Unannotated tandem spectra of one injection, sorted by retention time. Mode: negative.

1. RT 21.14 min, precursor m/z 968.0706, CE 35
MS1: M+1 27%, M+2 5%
949.9278:7 948.7830:5 935.9218:26 934.7901:100 301.1006:10

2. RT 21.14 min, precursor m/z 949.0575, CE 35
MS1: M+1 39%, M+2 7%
930.7033:100 912.8200:66 902.8704:11 894.8166:7 299.0433:10

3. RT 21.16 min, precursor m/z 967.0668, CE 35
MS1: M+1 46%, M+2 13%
948.7779:4 934.9528:100 933.9955:26 302.0237:5 300.9245:17

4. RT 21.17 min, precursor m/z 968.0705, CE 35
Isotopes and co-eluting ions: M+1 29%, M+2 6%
949.8779:13 948.7937:6 935.9169:37 934.8774:100 934.1509:10 302.0916:8 301.0947:12

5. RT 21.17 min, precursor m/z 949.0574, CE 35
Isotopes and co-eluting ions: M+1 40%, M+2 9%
930.7299:100 912.7624:68 902.8348:8 884.8703:4 299.0846:6

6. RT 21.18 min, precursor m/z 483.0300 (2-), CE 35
473.9826:48 464.9795:100 460.8251:18 456.0923:6 452.1040:28 451.0531:45 447.0936:37 438.8678:4 381.5520:5 331.0252:4

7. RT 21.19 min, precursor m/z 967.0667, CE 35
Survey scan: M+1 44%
948.7471:10 934.7662:100 301.0549:6

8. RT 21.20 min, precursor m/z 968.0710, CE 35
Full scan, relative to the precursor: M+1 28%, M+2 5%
949.8369:15 948.7549:9 935.9116:33 934.8710:100 934.1851:14 905.9006:4 302.2115:7 300.9754:9

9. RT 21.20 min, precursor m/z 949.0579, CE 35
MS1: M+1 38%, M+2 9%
930.7622:100 912.7644:66 902.8561:8 299.0004:6

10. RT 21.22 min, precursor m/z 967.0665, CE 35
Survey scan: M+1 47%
948.7761:6 934.8174:100 613.3633:4 301.0213:11

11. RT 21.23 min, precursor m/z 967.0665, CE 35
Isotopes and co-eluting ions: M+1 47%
949.7346:29 948.7810:29 936.1160:16 935.0610:100 934.3542:20 917.0375:9 905.9847:5 904.8946:8 300.9828:13

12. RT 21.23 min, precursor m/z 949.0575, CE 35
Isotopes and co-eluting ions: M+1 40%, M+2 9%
930.7853:100 912.7255:69 902.8054:8 884.8250:4 299.0772:10

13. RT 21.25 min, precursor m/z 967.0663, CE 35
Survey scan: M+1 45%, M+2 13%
948.6675:31 934.8831:100 934.2175:9 932.8798:5 923.1362:7 904.9511:9 835.0318:4 463.1653:8 409.1058:4 301.2010:7

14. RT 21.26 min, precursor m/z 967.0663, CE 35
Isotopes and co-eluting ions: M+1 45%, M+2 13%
949.9289:82 948.7271:76 935.9741:27 934.9904:100 934.2954:30 924.0483:10 922.8943:10 905.8508:21 905.0193:13 636.1616:5 632.8803:7 616.0435:4 614.7278:6 579.1860:6 461.8304:5 302.2273:9 301.2098:35 299.9687:4

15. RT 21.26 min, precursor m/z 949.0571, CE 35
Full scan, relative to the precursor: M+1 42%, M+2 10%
930.7704:100 912.7079:60 902.8950:7 884.8807:5 299.0267:9

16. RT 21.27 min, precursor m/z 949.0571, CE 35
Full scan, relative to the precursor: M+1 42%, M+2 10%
931.7846:100 930.9622:16 913.8058:67 913.0551:10 903.7289:8 885.9405:4 299.0201:6

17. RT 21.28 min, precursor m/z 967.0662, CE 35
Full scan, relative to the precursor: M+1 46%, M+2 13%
948.8438:62 934.9136:100 933.8345:24 930.5487:5 916.9733:7 904.6657:12 886.8472:6 876.9977:7 752.8423:5 587.1218:8 519.2262:4 461.2267:6 446.3514:6 303.1377:7 301.8826:6

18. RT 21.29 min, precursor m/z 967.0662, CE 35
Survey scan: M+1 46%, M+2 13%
949.6533:77 948.6959:61 936.0294:44 934.8172:100 931.3163:14 924.1760:5 922.9997:39 913.8615:4 906.0320:22 904.9083:25 894.8616:6 798.1456:8 796.8635:5 719.0712:5 716.6890:6 633.0297:18 466.1775:4 461.8281:6 302.0569:5 300.9907:9

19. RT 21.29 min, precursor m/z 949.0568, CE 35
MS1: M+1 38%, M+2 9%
930.7186:100 912.8992:59 902.8932:9 299.1193:6

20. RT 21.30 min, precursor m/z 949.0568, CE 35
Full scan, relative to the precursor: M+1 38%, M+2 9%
931.6854:100 913.9313:62 913.1242:11 903.8722:8 299.0457:5

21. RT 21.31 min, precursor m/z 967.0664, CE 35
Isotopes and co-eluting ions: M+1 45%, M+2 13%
948.9329:17 934.7684:100 904.9448:9 798.1356:5 797.0998:7 783.0490:4 594.8269:4 465.2504:5 461.9163:4

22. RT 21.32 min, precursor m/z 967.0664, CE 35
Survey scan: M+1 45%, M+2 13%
957.7836:7 952.2346:8 949.8156:100 948.8469:74 935.8580:10 934.9172:75 931.8375:12 930.7630:11 923.9594:19 922.9049:8 905.9479:29 904.8467:22 887.9017:13 846.9097:12 800.3402:5 634.1758:6 568.9603:6 557.0877:4 433.0251:7 370.8503:9 301.1203:10

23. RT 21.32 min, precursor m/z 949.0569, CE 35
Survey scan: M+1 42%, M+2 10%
930.7120:100 912.7938:68 902.9053:9 299.0931:7

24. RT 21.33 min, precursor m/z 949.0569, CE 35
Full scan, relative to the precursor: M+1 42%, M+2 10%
931.7519:100 930.9453:37 913.7693:69 912.8967:23 903.8220:7 299.1238:9

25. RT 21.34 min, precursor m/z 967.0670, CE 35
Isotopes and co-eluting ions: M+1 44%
948.7798:100 934.9338:91 934.2770:21 923.2790:10 922.6052:24 911.7861:12 904.9412:56 878.7227:5 877.1246:4 765.2227:5 752.3729:13 740.7825:8 698.5841:8 662.6458:7 612.7503:7 495.5764:8 476.7164:6 317.2477:9 301.1045:37

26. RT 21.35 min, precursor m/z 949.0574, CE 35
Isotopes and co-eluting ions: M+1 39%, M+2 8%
930.7147:100 912.7652:69 902.8295:9 299.0648:8

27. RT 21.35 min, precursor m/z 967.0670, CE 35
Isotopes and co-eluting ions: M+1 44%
949.7548:100 948.5909:49 935.5496:5 934.8667:55 931.7268:11 906.0178:16 905.1448:11 850.2049:5 797.7700:10 736.8311:4 468.7040:9 301.2029:8

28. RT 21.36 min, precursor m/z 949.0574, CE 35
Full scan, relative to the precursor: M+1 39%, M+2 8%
931.8152:100 930.9114:29 913.9835:63 913.2371:31 904.0034:6 885.7496:5 299.0356:7

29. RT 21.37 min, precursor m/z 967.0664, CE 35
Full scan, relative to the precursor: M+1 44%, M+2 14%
948.6397:59 938.9661:6 934.7913:100 932.9515:10 906.9896:6 796.9162:19 759.3837:7 753.0994:24 748.9636:9 734.8654:17 704.0790:7 557.0414:9 494.9098:7 486.4023:7 302.2440:14

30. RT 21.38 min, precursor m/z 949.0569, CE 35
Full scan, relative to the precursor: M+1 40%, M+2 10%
930.6913:100 912.9175:66 912.3139:7 902.8171:7 298.9339:9

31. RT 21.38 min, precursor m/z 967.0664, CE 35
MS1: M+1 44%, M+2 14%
957.3496:7 950.3184:8 949.6849:100 948.7321:44 945.0640:6 935.6830:10 934.8547:33 931.8482:7 930.7565:8 924.0875:6 920.7646:5 912.7790:5 906.4313:9 905.4479:8 904.4435:5 895.6072:9 886.8629:5 882.0352:6 784.1114:4 736.0279:4 301.0322:7

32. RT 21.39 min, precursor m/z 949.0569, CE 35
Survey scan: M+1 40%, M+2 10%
931.7964:100 930.9490:22 913.8195:71 913.0480:17 903.7590:7 299.0256:7

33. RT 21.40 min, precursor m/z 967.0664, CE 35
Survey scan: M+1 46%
949.1801:31 948.5389:31 934.8795:100 930.6494:7 923.0695:13 904.8903:14 886.6137:6 767.0580:11 543.9956:5 542.8867:7 496.9391:9 301.0042:7 300.3717:6

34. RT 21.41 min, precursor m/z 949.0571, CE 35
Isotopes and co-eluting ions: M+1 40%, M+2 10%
930.8184:100 930.1675:7 912.9562:67 912.3530:14 902.8776:9 299.0452:11

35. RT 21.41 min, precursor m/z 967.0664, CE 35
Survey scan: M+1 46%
950.4404:5 949.7351:100 949.0044:55 935.9925:8 935.1757:14 934.4208:19 931.9318:9 931.1105:6 924.1562:6 923.5381:16 905.6044:33 902.6889:5 887.8785:9 843.1755:8 816.8215:4 734.9233:9 634.9828:6 618.7634:6 505.1237:5 495.1752:5 301.2093:13 291.2118:5

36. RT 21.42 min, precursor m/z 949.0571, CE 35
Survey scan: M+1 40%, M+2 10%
931.8392:100 931.0107:24 913.9584:58 913.1747:19 903.8820:9 299.0150:8

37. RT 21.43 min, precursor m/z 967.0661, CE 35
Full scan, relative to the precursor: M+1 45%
948.6730:62 934.9689:100 923.2772:10 911.0106:13 894.7625:13 888.8596:14 815.1689:52 317.1219:12 303.1691:38 301.2544:10

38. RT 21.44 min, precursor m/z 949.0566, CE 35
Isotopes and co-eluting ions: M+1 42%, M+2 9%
930.9402:100 930.3393:22 912.7910:83 902.8238:10 884.8166:6 299.0944:12

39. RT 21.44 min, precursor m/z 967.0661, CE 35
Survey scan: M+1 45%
949.7642:100 948.8460:50 947.6483:5 935.9557:12 934.7922:56 932.9349:6 931.7322:6 924.3644:4 922.9949:15 905.5984:21 901.1471:15 767.0168:6 753.0478:8 665.2463:12 613.4999:6 572.2935:7 396.9672:5

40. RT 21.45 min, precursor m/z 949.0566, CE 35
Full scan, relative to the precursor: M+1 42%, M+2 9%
931.8052:100 931.0132:36 913.8509:78 912.9316:21 903.9212:8 885.8377:4 298.9785:9

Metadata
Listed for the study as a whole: Jatropha curcas, blank sample
Mass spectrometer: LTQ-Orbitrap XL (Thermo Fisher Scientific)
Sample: isolate: KDRI2022_SE15_JC0003; tissue: fruit; dev stage: stage 3; organism: Jatropha curcas
Dataset: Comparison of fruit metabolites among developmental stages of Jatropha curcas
